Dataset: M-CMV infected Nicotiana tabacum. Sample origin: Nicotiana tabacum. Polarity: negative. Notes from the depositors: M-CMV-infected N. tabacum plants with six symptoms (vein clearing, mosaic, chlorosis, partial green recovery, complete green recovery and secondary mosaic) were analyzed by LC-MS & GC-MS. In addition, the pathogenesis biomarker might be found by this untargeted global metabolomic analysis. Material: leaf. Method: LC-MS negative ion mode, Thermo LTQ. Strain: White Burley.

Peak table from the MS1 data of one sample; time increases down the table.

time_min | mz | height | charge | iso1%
1.47 | 433.2 | 9.4e2 | 1 | 41
1.47 | 277.2 | 7.8e2 | - | -
1.48 | 250.1 | 2.6e3 | - | -
1.48 | 301.2 | 1.7e3 | - | -
1.48 | 267.2 | 1.1e3 | - | -
1.48 | 224.0 | 9.1e2 | - | -
1.48 | 325.1 | 7.4e2 | - | -
1.49 | 515.3 | 3.3e3 | - | -
1.49 | 154.0 | 1.3e3 | - | -
1.49 | 206.2 | 1.2e3 | - | -
1.49 | 354.0 | 9.7e2 | - | -
1.49 | 254.5 | 3.7e3 | - | -
1.49 | 278.7 | 9.8e2 | - | -
1.49 | 576.4 | 7.2e2 | - | -
1.50 | 142.1 | 5.8e3 | - | -
1.50 | 293.1 | 3.3e3 | - | -
1.50 | 500.3 | 1.5e3 | - | -
1.50 | 307.1 | 9.8e2 | - | -
1.50 | 373.3 | 7.4e2 | - | -
1.51 | 178.3 | 2.9e3 | - | -
1.51 | 335.2 | 2.2e3 | - | -
1.51 | 188.0 | 1.9e3 | - | -
1.51 | 323.1 | 7.9e2 | - | -
1.52 | 383.1 | 8.3e2 | - | -
1.52 | 258.6 | 7.4e2 | - | -
1.53 | 515.3 | 5.1e3 | 1 | 29
1.53 | 257.2 | 1.7e3 | - | -
1.53 | 309.1 | 8.8e2 | - | -
1.53 | 890.8 | 8.7e2 | - | -
1.53 | 444.2 | 7.5e2 | - | -
1.54 | 267.0 | 3.6e3 | - | -
1.54 | 367.0 | 1.3e3 | - | -
1.54 | 250.1 | 3.8e3 | - | -
1.54 | 357.2 | 1.2e3 | - | -
1.54 | 378.2 | 6.8e2 | - | -
1.54 | 563.3 | 6.5e2 | 1 | 40
1.55 | 406.3 | 6.4e2 | - | -
1.56 | 285.1 | 4.4e3 | - | -
1.56 | 382.2 | 2.5e3 | - | -
1.56 | 236.1 | 1.1e3 | - | -
1.56 | 447.1 | 1.0e3 | - | -
1.56 | 359.1 | 1.0e3 | - | -
1.57 | 727.4 | 2.2e3 | - | -
1.57 | 419.1 | 1.1e3 | 1 | 42
1.57 | 370.9 | 8.1e2 | - | -
1.57 | 384.0 | 7.0e2 | - | -
1.57 | 513.2 | 6.8e2 | - | -
1.57 | 302.1 | 6.5e2 | - | -
1.58 | 138.0 | 4.0e3 | - | -
1.58 | 223.9 | 1.7e3 | - | -
1.58 | 431.2 | 1.2e3 | - | -
1.58 | 430.6 | 8.9e2 | - | -
1.58 | 469.0 | 7.7e2 | - | -
1.58 | 249.0 | 1.5e3 | - | -
1.58 | 295.1 | 1.3e3 | - | -
1.58 | 971.5 | 1.1e3 | - | -
1.58 | 375.3 | 6.6e2 | - | -
1.58 | 827.3 | 6.4e2 | - | -
1.59 | 250.9 | 3.9e3 | 1 | 17
1.59 | 207.0 | 3.8e3 | 1 | 25
1.59 | 433.2 | 1.2e3 | - | -
1.59 | 416.7 | 1.1e3 | - | -
1.60 | 179.9 | 5.4e3 | - | -
1.60 | 269.0 | 4.5e3 | 1 | 30
1.60 | 170.0 | 4.0e3 | - | -
1.60 | 304.9 | 1.8e3 | - | -
1.60 | 259.1 | 1.0e3 | - | -
1.60 | 312.9 | 1.0e3 | - | -
1.60 | 268.1 | 8.0e2 | - | -
1.60 | 491.1 | 6.4e2 | - | -
1.61 | 331.2 | 1.9e3 | - | -
1.61 | 363.2 | 1.0e3 | - | -
1.61 | 711.9 | 6.5e2 | - | -
1.62 | 167.1 | 4.8e3 | - | -
1.62 | 414.6 | 2.3e3 | 1 | 33
1.62 | 175.0 | 2.0e3 | - | -
1.62 | 176.1 | 1.9e3 | - | -
1.62 | 380.2 | 1.7e3 | 1 | 34
1.62 | 372.3 | 1.2e3 | - | -
1.62 | 335.1 | 1.1e3 | - | -
1.62 | 290.2 | 7.4e2 | - | -
1.62 | 204.1 | 7.2e2 | - | -
1.62 | 399.8 | 6.6e2 | - | -
1.63 | 372.9 | 3.2e3 | - | -
1.63 | 281.1 | 2.0e3 | - | -
1.63 | 257.2 | 1.5e3 | - | -
1.63 | 325.1 | 1.3e3 | - | -
1.63 | 307.2 | 1.2e3 | - | -
1.63 | 402.3 | 9.5e2 | - | -
1.63 | 449.3 | 7.1e2 | - | -
1.64 | 86.2 | 2.0e3 | - | -
1.64 | 666.3 | 1.9e3 | 1 | 44
1.65 | 222.1 | 1.9e3 | - | -
1.66 | 110.1 | 1.3e3 | - | -
1.66 | 357.3 | 1.2e3 | - | -
1.66 | 291.1 | 9.8e2 | - | -
1.67 | 418.6 | 9.1e2 | - | -
1.67 | 160.2 | 1.0e3 | - | -
1.67 | 416.3 | 8.7e2 | - | -
1.67 | 210.1 | 8.6e2 | - | -
1.68 | 309.0 | 5.2e3 | 1 | 24
1.68 | 266.1 | 2.7e3 | - | -
1.68 | 154.0 | 1.9e3 | - | -
1.68 | 228.1 | 1.4e3 | - | -
1.68 | 267.1 | 1.3e3 | - | -
1.68 | 317.1 | 1.2e3 | - | -
1.68 | 353.9 | 7.2e2 | - | -
1.68 | 505.2 | 6.7e2 | - | -
1.68 | 706.9 | 6.6e2 | - | -
1.69 | 430.3 | 1.1e3 | - | -
1.69 | 305.3 | 8.4e2 | - | -
1.69 | 391.2 | 6.6e2 | - | -
1.70 | 415.0 | 7.2e2 | - | -
1.70 | 341.1 | 6.8e2 | - | -
1.71 | 529.3 | 4.6e3 | 1 | 21
1.71 | 251.0 | 2.8e3 | - | -
1.71 | 384.1 | 2.6e3 | - | -
1.71 | 222.1 | 2.4e3 | - | -
1.71 | 361.2 | 1.9e3 | - | -
1.71 | 244.2 | 1.2e3 | - | -
1.71 | 307.1 | 1.1e3 | - | -
1.71 | 304.2 | 9.5e2 | - | -
1.71 | 574.4 | 8.8e2 | - | -
1.71 | 423.3 | 7.0e2 | - | -
1.71 | 373.1 | 1.9e3 | - | -
1.71 | 367.1 | 1.5e3 | - | -
1.71 | 433.2 | 1.1e3 | - | -
1.71 | 278.8 | 8.7e2 | - | -
1.71 | 368.2 | 8.0e2 | - | -
1.71 | 274.3 | 6.5e2 | - | -
1.72 | 328.1 | 5.0e3 | 1 | 18
1.72 | 393.1 | 2.0e3 | - | -
1.72 | 352.2 | 1.4e3 | - | -
1.73 | 201.1 | 2.2e3 | - | -
1.73 | 351.1 | 1.4e3 | - | -
1.73 | 311.1 | 7.5e2 | - | -
1.73 | 374.4 | 6.8e2 | - | -
1.74 | 355.1 | 4.4e3 | 1 | 40
1.74 | 666.3 | 2.9e3 | 1 | 47
1.74 | 217.1 | 2.1e3 | - | -
1.74 | 246.1 | 9.2e2 | - | -
1.75 | 429.2 | 2.0e3 | - | -
1.75 | 333.0 | 1.5e3 | - | -
1.75 | 464.3 | 1.5e3 | 1 | 43
1.75 | 577.4 | 1.2e3 | 1 | 60
1.75 | 515.3 | 1.1e3 | 1 | 46
1.75 | 434.3 | 6.5e2 | - | -
1.76 | 187.0 | 4.0e3 | - | -
1.76 | 231.0 | 3.3e3 | - | -
1.76 | 403.2 | 1.9e3 | - | -
1.76 | 425.3 | 1.0e3 | 1 | 40
1.76 | 178.3 | 3.7e3 | - | -
1.76 | 372.2 | 3.4e3 | - | -
1.76 | 396.2 | 1.2e3 | - | -
1.76 | 337.2 | 1.2e3 | - | -
1.76 | 435.4 | 7.3e2 | - | -
1.77 | 339.1 | 2.6e3 | 1 | 28
1.77 | 280.1 | 7.5e2 | - | -
1.78 | 447.3 | 2.6e3 | 1 | 18
1.78 | 293.1 | 2.0e3 | - | -
1.78 | 279.0 | 1.1e3 | - | -
1.78 | 257.2 | 1.1e3 | - | -
1.78 | 379.2 | 9.1e2 | - | -
1.78 | 448.1 | 6.6e2 | - | -
1.79 | 369.2 | 1.0e3 | - | -
1.79 | 398.3 | 8.5e2 | - | -
1.79 | 335.2 | 6.7e2 | - | -
1.80 | 263.1 | 2.4e3 | - | -
1.80 | 346.2 | 8.9e2 | - | -
1.80 | 417.2 | 6.9e2 | - | -
1.80 | 258.1 | 4.0e3 | 1 | 20
1.80 | 353.1 | 1.0e3 | - | -
1.81 | 389.2 | 1.2e3 | 1 | 28
1.81 | 291.2 | 9.7e2 | - | -
1.82 | 504.2 | 4.2e3 | 1 | 34
1.82 | 274.2 | 6.5e2 | - | -
1.83 | 287.1 | 1.4e3 | - | -
1.83 | 278.3 | 7.8e2 | - | -
1.84 | 429.3 | 1.4e3 | 1 | 44
1.84 | 250.1 | 1.1e3 | - | -
1.85 | 387.2 | 8.7e2 | - | -
1.85 | 296.2 | 7.8e2 | - | -
1.85 | 397.1 | 7.0e2 | - | -
1.85 | 354.4 | 1.2e3 | - | -
1.85 | 336.0 | 1.1e3 | 1 | 34
1.85 | 313.2 | 8.4e2 | - | -
1.86 | 381.1 | 2.2e3 | - | -
1.86 | 260.4 | 6.8e2 | - | -
1.87 | 295.2 | 1.2e3 | - | -
1.88 | 155.0 | 3.0e3 | - | -
1.88 | 433.1 | 2.3e3 | 1 | 26
1.88 | 232.1 | 1.8e3 | - | -
1.88 | 311.2 | 1.4e3 | - | -
1.88 | 304.0 | 9.8e2 | - | -
1.88 | 275.2 | 8.9e2 | - | -
1.88 | 280.6 | 7.6e2 | - | -
1.89 | 504.2 | 3.8e3 | 1 | 18
1.89 | 329.1 | 2.0e3 | 1 | 27
1.89 | 344.3 | 1.3e3 | - | -
1.89 | 302.7 | 1.3e3 | - | -
1.89 | 345.1 | 2.9e3 | - | -
1.89 | 285.0 | 1.2e3 | - | -
1.90 | 192.2 | 1.6e3 | - | -
1.90 | 509.2 | 1.2e3 | - | -
1.90 | 346.1 | 1.1e3 | - | -
1.91 | 279.0 | 2.9e3 | 1 | 20
1.91 | 230.1 | 2.8e3 | - | -
1.91 | 342.1 | 2.7e3 | 1 | 37
1.91 | 244.1 | 1.9e3 | - | -
1.91 | 385.3 | 1.8e3 | - | -
1.91 | 315.0 | 1.6e3 | - | -
1.91 | 218.0 | 1.4e3 | - | -
1.91 | 452.2 | 1.3e3 | 1 | 30
1.91 | 383.3 | 1.3e3 | - | -
1.91 | 365.1 | 1.2e3 | - | -
1.91 | 333.9 | 1.0e3 | - | -
1.91 | 442.2 | 7.6e2 | - | -
1.91 | 444.3 | 7.4e2 | - | -
1.91 | 451.2 | 6.9e2 | - | -
1.92 | 81.0 | 5.0e3 | - | -
1.92 | 240.1 | 1.8e3 | - | -
1.92 | 229.0 | 1.7e3 | - | -
1.92 | 231.0 | 1.4e3 | - | -
1.92 | 228.1 | 1.3e3 | - | -
1.92 | 217.0 | 1.3e3 | - | -
1.92 | 382.3 | 1.2e3 | - | -
1.92 | 289.0 | 1.1e3 | 1 | 24
1.92 | 234.2 | 1.0e3 | - | -
1.92 | 384.2 | 9.9e2 | - | -
1.92 | 554.4 | 7.5e2 | - | -
1.92 | 538.5 | 6.5e2 | - | -
1.92 | 307.1 | 4.2e3 | 1 | 13
1.92 | 355.1 | 1.5e3 | - | -
1.92 | 242.1 | 1.3e3 | - | -
1.92 | 233.1 | 1.1e3 | - | -
1.92 | 373.3 | 1.0e3 | - | -
1.92 | 323.2 | 6.4e2 | - | -
1.93 | 235.1 | 1.8e3 | - | -
1.93 | 265.0 | 1.1e3 | - | -
1.93 | 473.2 | 6.6e2 | - | -
1.94 | 270.1 | 5.2e3 | 1 | 23
1.94 | 222.0 | 4.3e3 | - | -
1.94 | 236.0 | 3.4e3 | - | -
1.94 | 333.0 | 3.1e3 | - | -
1.94 | 369.1 | 2.6e3 | - | -
1.94 | 248.0 | 2.3e3 | - | -
1.94 | 210.0 | 2.0e3 | - | -
1.94 | 247.1 | 1.7e3 | - | -
1.94 | 226.0 | 1.4e3 | - | -
1.94 | 306.1 | 1.4e3 | - | -
1.94 | 249.1 | 1.2e3 | - | -
1.94 | 457.3 | 1.2e3 | - | -
1.94 | 370.1 | 1.1e3 | - | -
1.94 | 295.2 | 8.7e2 | - | -
1.94 | 429.2 | 7.6e2 | - | -
1.94 | 371.2 | 7.1e2 | - | -
1.94 | 487.3 | 6.9e2 | - | -
1.94 | 358.2 | 6.8e2 | - | -
1.94 | 282.2 | 6.6e2 | - | -
1.95 | 551.1 | 3.2e3 | 1 | 28
1.95 | 532.3 | 1.5e3 | - | -
1.95 | 351.1 | 1.5e3 | - | -
1.95 | 387.3 | 1.2e3 | - | -
1.95 | 516.3 | 1.1e3 | - | -
1.95 | 737.3 | 6.5e2 | - | -
1.96 | 398.7 | 5.8e3 | 1 | 24
1.96 | 176.1 | 1.7e3 | - | -
1.96 | 397.7 | 1.0e3 | - | -
1.96 | 208.0 | 1.0e3 | - | -
1.96 | 414.4 | 9.0e2 | - | -
1.96 | 181.0 | 1.8e3 | - | -
1.96 | 343.2 | 1.1e3 | - | -
1.96 | 577.3 | 7.2e2 | - | -
1.96 | 326.2 | 6.8e2 | - | -
1.98 | 515.3 | 2.5e3 | - | -
1.98 | 178.2 | 2.5e3 | - | -
1.98 | 335.1 | 1.8e3 | - | -
1.99 | 327.2 | 2.1e3 | - | -
1.99 | 266.1 | 1.6e3 | - | -
1.99 | 331.2 | 1.1e3 | - | -
1.99 | 221.1 | 9.6e2 | - | -
1.99 | 388.3 | 7.2e2 | - | -
2.00 | 265.2 | 1.0e3 | - | -
2.00 | 535.0 | 8.6e2 | - | -
2.00 | 668.8 | 7.0e2 | 1 | 51
2.00 | 504.2 | 3.2e3 | - | -
2.00 | 278.2 | 1.2e3 | - | -
2.00 | 194.0 | 8.8e2 | - | -
2.00 | 399.1 | 7.9e2 | - | -
2.01 | 739.1 | 5.5e3 | - | -
2.01 | 515.2 | 1.7e3 | - | -
2.01 | 431.3 | 1.6e3 | - | -
2.01 | 398.3 | 1.3e3 | - | -
2.01 | 372.6 | 8.0e2 | - | -
2.02 | 481.2 | 2.4e3 | 1 | 28
2.02 | 401.2 | 1.2e3 | - | -
2.03 | 275.1 | 2.2e3 | - | -
2.03 | 250.5 | 2.2e3 | - | -
2.03 | 436.2 | 1.8e3 | 1 | 46
2.03 | 592.3 | 1.8e3 | - | -
2.03 | 551.3 | 1.6e3 | - | -
2.03 | 359.2 | 1.1e3 | - | -
2.03 | 309.1 | 8.8e2 | - | -
2.03 | 357.1 | 8.0e2 | - | -
2.04 | 192.9 | 2.9e3 | - | -
2.04 | 345.1 | 2.2e3 | - | -
2.04 | 387.2 | 1.2e3 | - | -
2.04 | 400.2 | 1.1e3 | - | -
2.04 | 586.6 | 6.7e2 | 1 | 56
2.05 | 371.1 | 1.3e3 | - | -
2.05 | 287.1 | 9.9e2 | - | -
2.06 | 489.0 | 2.5e3 | - | -
2.06 | 264.2 | 8.1e2 | - | -
2.06 | 373.2 | 8.1e2 | - | -
2.06 | 288.2 | 8.0e2 | - | -
2.07 | 504.2 | 3.4e3 | 1 | 37
2.07 | 382.2 | 1.6e3 | - | -
2.07 | 407.1 | 1.6e3 | - | -
2.07 | 563.3 | 7.8e2 | 1 | 55
2.07 | 319.3 | 7.7e2 | - | -
2.08 | 449.3 | 1.5e3 | - | -
2.08 | 284.3 | 1.3e3 | - | -
2.09 | 353.1 | 2.6e3 | 1 | 24
2.09 | 206.3 | 1.2e3 | - | -
2.09 | 223.9 | 1.1e3 | - | -
2.09 | 499.3 | 8.0e2 | - | -
2.09 | 450.3 | 7.5e2 | - | -
2.09 | 317.6 | 6.5e2 | - | -
2.09 | 411.1 | 1.5e3 | - | -
2.10 | 335.4 | 9.6e2 | - | -
2.10 | 313.1 | 7.2e2 | - | -
2.11 | 250.2 | 1.7e3 | - | -
2.11 | 236.1 | 1.4e3 | - | -
2.11 | 267.0 | 9.3e2 | - | -
2.12 | 182.0 | 4.1e3 | - | -
2.12 | 337.2 | 3.5e3 | 1 | 27
2.12 | 295.4 | 2.5e3 | - | -
2.12 | 289.1 | 2.5e3 | 1 | 27
2.12 | 86.2 | 1.9e3 | - | -
2.12 | 266.0 | 1.2e3 | - | -
2.12 | 339.1 | 1.2e3 | - | -
2.12 | 688.3 | 9.8e2 | - | -
2.12 | 553.1 | 6.7e2 | - | -
2.13 | 592.2 | 5.4e3 | 1 | 39
2.13 | 296.2 | 1.2e3 | - | -
2.14 | 154.0 | 1.3e3 | - | -
2.14 | 82.4 | 1.3e3 | - | -
2.15 | 349.3 | 3.6e3 | 1 | 20
2.15 | 188.1 | 3.4e3 | - | -
2.15 | 272.2 | 8.0e2 | - | -
2.15 | 532.3 | 7.1e2 | - | -
2.15 | 259.1 | 6.9e2 | - | -
2.16 | 529.2 | 4.0e3 | - | -
2.16 | 307.8 | 3.0e3 | - | -
2.16 | 248.1 | 1.8e3 | - | -
2.16 | 231.1 | 1.6e3 | - | -
2.16 | 230.2 | 1.4e3 | - | -
2.16 | 262.2 | 9.1e2 | - | -
2.16 | 263.1 | 6.8e2 | - | -
2.16 | 895.5 | 6.4e2 | - | -
2.16 | 455.2 | 5.8e3 | 1 | 28
2.16 | 939.0 | 5.1e3 | - | -
2.16 | 253.2 | 4.1e3 | - | -
2.16 | 650.5 | 4.0e3 | 1 | 16
2.16 | 292.1 | 3.1e3 | 1 | 30
2.16 | 201.2 | 2.6e3 | - | -
2.16 | 244.1 | 1.7e3 | - | -
2.16 | 246.2 | 1.3e3 | - | -
2.16 | 271.1 | 1.3e3 | - | -
2.16 | 516.9 | 1.3e3 | 1 | 53
2.16 | 873.9 | 9.6e2 | - | -
2.16 | 857.6 | 8.9e2 | 1 | 70
2.16 | 446.3 | 7.4e2 | - | -
2.16 | 298.3 | 6.5e2 | - | -
2.17 | 647.6 | 5.4e3 | - | -
2.17 | 438.4 | 2.6e3 | - | -
2.17 | 414.4 | 1.7e3 | - | -
2.17 | 454.2 | 8.5e2 | - | -
2.18 | 222.2 | 2.1e3 | - | -
2.18 | 384.0 | 1.4e3 | - | -
2.18 | 220.1 | 1.3e3 | - | -
2.18 | 302.0 | 1.3e3 | - | -
2.18 | 516.4 | 1.1e3 | - | -
2.18 | 291.3 | 1.0e3 | - | -
2.18 | 258.2 | 9.7e2 | - | -
2.18 | 279.4 | 6.5e2 | - | -
2.19 | 412.1 | 4.7e3 | 1 | 32
2.19 | 434.3 | 1.7e3 | - | -
2.19 | 450.3 | 9.6e2 | - | -
2.19 | 654.1 | 9.4e2 | - | -
2.19 | 364.9 | 9.3e2 | - | -
2.19 | 637.6 | 8.3e2 | - | -
2.19 | 341.0 | 6.8e2 | - | -
2.19 | 616.2 | 6.7e2 | - | -
2.19 | 340.0 | 6.5e2 | - | -
2.19 | 407.0 | 4.2e3 | 1 | 32
2.19 | 429.2 | 2.5e3 | - | -
2.19 | 302.7 | 1.7e3 | - | -
2.19 | 249.1 | 1.6e3 | - | -
2.19 | 287.0 | 1.3e3 | - | -
